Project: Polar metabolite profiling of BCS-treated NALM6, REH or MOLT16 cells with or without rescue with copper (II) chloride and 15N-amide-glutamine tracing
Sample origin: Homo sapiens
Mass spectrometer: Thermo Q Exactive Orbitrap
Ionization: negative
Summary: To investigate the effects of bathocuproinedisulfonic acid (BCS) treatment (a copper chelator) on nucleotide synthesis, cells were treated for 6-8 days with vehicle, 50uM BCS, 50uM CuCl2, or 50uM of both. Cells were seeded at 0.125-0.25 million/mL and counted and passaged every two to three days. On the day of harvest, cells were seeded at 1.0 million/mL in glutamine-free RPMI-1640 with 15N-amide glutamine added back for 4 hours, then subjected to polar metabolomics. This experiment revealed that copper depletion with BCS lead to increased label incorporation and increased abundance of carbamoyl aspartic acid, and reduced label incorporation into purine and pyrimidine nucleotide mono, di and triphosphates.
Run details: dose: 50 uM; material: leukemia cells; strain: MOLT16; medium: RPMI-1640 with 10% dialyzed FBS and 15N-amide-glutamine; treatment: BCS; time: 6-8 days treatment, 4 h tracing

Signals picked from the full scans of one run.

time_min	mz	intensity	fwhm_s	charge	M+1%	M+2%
7.66	153.993	3.2e5	4	-	-	-
7.66	242.177	3.0e5	38	-	-	-
7.66	227.006	3.0e5	3	-	-	-
7.66	119.027	2.7e5	10	-	-	-
7.66	366.971	2.5e5	3	-	-	-
7.66	427.055	2.4e5	4	-	-	-
7.66	170.047	2.3e5	44	-	-	-
7.66	322.060	2.3e5	3	-	-	-
7.66	308.991	2.2e5	4	-	-	-
7.66	286.063	2.2e5	3	-	-	-
7.66	394.756	2.1e5	11	-	-	-
7.66	233.982	2.1e5	3	-	-	-
7.66	112.042	2.1e5	9	-	-	-
7.66	95.025	2.0e5	12	-	-	-
7.66	139.006	2.0e5	7	-	-	-
7.66	100.986	1.8e5	9	-	-	-
7.66	149.037	1.7e5	13	-	-	-
7.66	139.017	1.7e5	19	-	-	-
7.66	110.038	1.7e5	6	-	-	-
7.66	277.010	1.6e5	4	-	-	-
7.66	96.960	1.6e5	29	-	-	-
7.66	260.055	1.5e5	16	-	-	-
7.66	428.078	1.5e5	21	-	-	-
7.69	212.076	1.3e6	54	1	14	-
7.69	91.022	2.1e5	46	-	-	-
7.69	187.074	2.1e5	19	-	-	-
7.69	214.037	2.1e5	28	-	-	-
7.69	474.088	2.0e5	10	-	-	-
7.69	207.035	1.8e5	13	-	-	-
7.71	320.044	1.2e6	6	-	-	-
7.71	323.044	6.8e5	6	-	-	-
7.71	476.086	6.7e5	6	1	16	15
7.71	531.118	4.8e5	6	-	-	-
7.71	233.048	3.4e5	6	-	-	-
7.71	319.048	3.1e5	11	-	-	-
7.71	404.046	2.0e5	23	-	-	-
7.71	322.047	1.9e5	6	-	-	-
7.71	193.025	1.9e5	7	-	-	-
7.71	475.090	1.7e5	16	-	-	-
7.74	80.965	1.1e6	19	-	-	-
7.74	85.005	1.7e5	47	-	-	-
7.76	229.987	9.6e5	3	-	-	-
7.76	303.975	4.0e5	3	-	-	-
7.76	275.980	3.9e5	3	-	-	-
7.76	273.977	3.5e5	3	-	-	-
7.76	261.981	2.2e5	3	-	-	-
7.78	151.998	3.3e5	10	-	-	-
7.78	156.014	3.1e5	44	-	-	-
7.81	74.025	5.2e5	75	-	-	-
7.81	219.176	2.6e5	35	-	-	-
7.81	213.080	1.7e5	18	-	-	-
7.83	189.053	7.3e5	26	-	-	-
7.83	124.053	1.7e5	32	-	-	-
7.83	127.042	1.6e5	18	-	-	-
7.86	323.063	2.3e6	18	1	14	-
7.86	257.031	1.8e6	10	1	9	-
7.86	192.053	8.0e5	18	-	-	-
7.86	259.047	6.5e5	30	-	-	-
7.86	398.058	5.3e5	18	-	-	-
7.86	401.058	5.1e5	9	-	-	-
7.86	112.990	5.0e5	22	-	-	-
7.86	130.024	4.6e5	6	-	-	-
7.86	294.084	3.3e5	13	-	-	-
7.86	229.036	3.1e5	11	-	-	-
7.86	575.107	2.7e5	3	1	25	-
7.86	95.980	2.6e5	47	-	-	-
7.86	425.058	2.3e5	10	1	18	-
7.86	460.093	2.1e5	6	-	-	-
7.86	485.128	2.1e5	10	-	-	-
7.86	130.011	1.8e5	9	-	-	-
7.86	190.045	1.8e5	12	-	-	-
7.86	158.047	1.8e5	12	-	-	-
7.86	486.112	1.6e5	7	-	-	-
7.86	156.032	1.6e5	13	-	-	-
7.86	294.010	1.5e5	15	-	-	-
7.88	272.090	6.3e5	12	1	10	-
7.88	286.057	1.8e5	12	-	-	-
7.88	419.036	1.6e5	18	-	-	-
7.88	131.020	1.1e6	10	-	-	-
7.88	229.987	8.1e5	3	-	-	-
7.88	275.980	2.6e5	3	-	-	-
7.93	406.044	1.6e6	3	1	16	22
7.93	209.031	1.6e6	10	-	-	-
7.93	409.044	1.6e6	3	1	10	-
7.93	87.009	1.6e6	40	-	-	-
7.93	99.009	1.4e6	18	-	-	-
7.93	162.042	1.4e6	40	-	-	-
7.93	382.064	1.2e6	10	1	15	-
7.93	586.994	1.1e6	3	1	31	-
7.93	201.042	1.1e6	24	-	-	-
7.93	408.060	1.0e6	4	1	12	-
7.93	304.049	9.8e5	3	-	-	-
7.93	331.049	8.8e5	12	1	15	-
7.93	229.977	8.7e5	6	-	-	-
7.93	118.016	8.7e5	29	-	-	-
7.93	389.054	8.1e5	3	-	-	-
7.93	390.037	7.8e5	3	-	-	-
7.93	86.025	7.5e5	38	-	-	-
7.93	304.037	7.2e5	3	-	-	-
7.93	151.998	6.6e5	13	-	-	-
7.93	305.052	6.3e5	4	-	-	-
7.93	505.066	6.2e5	3	1	19	-
7.93	504.083	6.2e5	6	1	17	-
7.93	155.002	6.0e5	4	-	-	-
7.93	364.053	5.7e5	14	-	-	-
7.93	159.031	5.6e5	24	-	-	-
7.93	230.068	5.5e5	14	-	-	-
7.93	234.063	5.4e5	12	-	-	-
7.93	132.058	4.9e5	6	-	-	-
7.93	419.066	4.8e5	3	-	-	-
7.93	262.058	4.8e5	14	-	-	-
7.93	218.032	4.7e5	10	-	-	-
7.93	294.994	4.6e5	4	-	-	-
7.93	183.042	4.6e5	13	-	-	-
7.93	127.005	4.6e5	38	-	-	-
7.93	303.037	4.5e5	6	-	-	-
7.93	189.005	4.4e5	9	-	-	-
7.93	232.047	4.4e5	6	-	-	-
7.93	424.055	4.2e5	3	-	-	-
7.93	249.043	4.2e5	3	-	-	-
7.93	405.048	4.1e5	4	-	-	-
7.93	330.047	3.9e5	10	-	-	-
7.93	479.086	3.8e5	3	-	-	-
7.93	409.026	3.8e5	5	-	-	-
7.93	277.057	3.7e5	6	-	-	-
7.93	128.001	3.7e5	10	-	-	-
7.93	233.048	3.6e5	3	-	-	-
7.93	427.055	3.5e5	3	-	-	-
7.93	319.079	3.5e5	26	-	-	-
7.93	382.966	3.5e5	4	-	-	-
7.93	403.033	3.3e5	3	-	-	-
7.93	185.988	3.2e5	24	-	-	-
7.93	422.005	3.2e5	6	-	-	-
7.93	292.068	3.1e5	24	-	-	-
7.93	148.053	3.0e5	9	-	-	-
7.93	217.017	3.0e5	9	-	-	-
7.93	321.047	2.9e5	4	-	-	-
7.93	183.031	2.9e5	41	-	-	-
7.93	381.032	2.8e5	4	-	-	-
7.93	202.037	2.8e5	28	-	-	-
7.93	364.070	2.8e5	3	-	-	-
7.93	523.077	2.8e5	7	-	-	-
7.93	303.052	2.7e5	3	-	-	-
7.93	407.064	2.7e5	3	-	-	-
7.93	132.020	2.7e5	26	-	-	-
7.93	616.087	2.7e5	10	-	-	-
7.93	245.031	2.5e5	3	-	-	-
7.93	277.944	2.5e5	4	-	-	-
7.93	325.999	2.5e5	6	-	-	-
7.93	350.054	2.4e5	6	-	-	-
7.93	170.011	2.4e5	41	-	-	-
7.93	132.032	2.4e5	41	-	-	-
7.93	426.071	2.4e5	7	-	-	-
7.93	399.090	2.4e5	14	-	-	-
7.93	134.038	2.3e5	9	-	-	-
7.93	291.009	2.2e5	4	-	-	-
7.93	372.972	2.1e5	6	-	-	-
7.93	289.038	2.1e5	4	-	-	-
7.93	367.053	2.1e5	6	-	-	-
7.93	347.044	2.1e5	15	-	-	-
7.93	263.041	2.0e5	3	-	-	-
7.93	503.085	2.0e5	6	-	-	-
7.93	584.978	2.0e5	6	-	-	-
7.93	625.950	2.0e5	7	-	-	-
7.93	377.074	2.0e5	9	-	-	-
7.93	400.074	2.0e5	9	-	-	-
7.93	150.069	1.9e5	7	-	-	-
7.93	216.033	1.8e5	16	-	-	-
7.93	423.059	1.7e5	7	-	-	-
7.93	395.172	1.7e5	22	-	-	-
7.93	251.998	1.7e5	4	-	-	-
7.93	389.066	1.7e5	10	-	-	-
7.93	164.058	1.7e5	18	-	-	-
7.93	522.094	1.6e5	7	-	-	-
7.93	373.022	1.6e5	4	-	-	-
7.93	232.926	1.6e5	12	-	-	-
7.93	405.085	1.6e5	10	-	-	-
7.95	403.061	1.9e6	13	1	20	32
7.95	381.080	1.1e6	12	1	17	-
7.95	357.095	1.9e5	13	-	-	-
7.96	131.036	2.1e5	18	-	-	-
8.03	378.049	2.2e6	7	1	13	34
8.03	327.048	2.2e6	10	-	-	-
8.03	362.042	2.2e6	3	-	-	-
8.03	477.070	1.0e6	6	1	16	-
8.03	375.038	8.3e5	3	-	-	-
8.03	433.080	8.1e5	7	1	14	-
8.03	276.041	7.1e5	3	1	14	35
8.03	361.058	6.9e5	7	-	-	-
8.03	377.053	5.9e5	7	-	-	-
8.03	336.075	4.4e5	6	1	11	-
8.03	334.059	3.2e5	9	-	-	-
8.03	346.079	3.2e5	17	1	22	-
8.03	432.084	2.5e5	6	-	-	-
8.03	449.075	2.3e5	9	-	-	-
8.03	318.064	2.2e5	6	-	-	-
8.03	379.069	2.2e5	9	-	-	-
8.03	374.042	2.1e5	8	-	-	-
8.03	379.033	2.1e5	9	-	-	-
8.03	333.028	2.1e5	12	-	-	-
